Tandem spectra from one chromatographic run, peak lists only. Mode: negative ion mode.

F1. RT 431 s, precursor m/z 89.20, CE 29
88.76; I=1000

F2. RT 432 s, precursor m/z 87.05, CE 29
85.83; I=79
86.80; I=1000

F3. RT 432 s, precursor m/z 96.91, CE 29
52.61; I=29
96.72; I=1000

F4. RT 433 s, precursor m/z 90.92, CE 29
58.90; I=1
72.08; I=1
90.67; I=1000

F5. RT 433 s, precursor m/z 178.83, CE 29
118.78; I=35
134.83; I=1000
142.79; I=56
160.89; I=208
178.82; I=25

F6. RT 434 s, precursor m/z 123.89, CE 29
59.80; I=22
61.81; I=1000
79.01; I=112
79.77; I=492
105.01; I=40
105.69; I=21
123.84; I=264

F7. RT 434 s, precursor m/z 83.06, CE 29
82.24; I=108
82.90; I=1000

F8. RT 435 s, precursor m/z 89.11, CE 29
75.03; I=1
88.80; I=1000

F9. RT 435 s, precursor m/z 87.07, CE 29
85.79; I=65
86.87; I=1000

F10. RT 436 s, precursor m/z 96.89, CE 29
52.77; I=27
96.70; I=1000

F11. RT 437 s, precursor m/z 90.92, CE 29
90.00; I=99
90.75; I=1000

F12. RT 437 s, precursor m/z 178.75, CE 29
88.72; I=29
118.87; I=35
134.84; I=1000
142.82; I=39
150.97; I=20
158.73; I=22
160.80; I=161

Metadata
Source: Nicotiana tabacum
Sample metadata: method: LC-MS negative ion mode, Thermo LTQ; material: leaf; strain: White Burley
Title: M-CMV infected Nicotiana tabacum
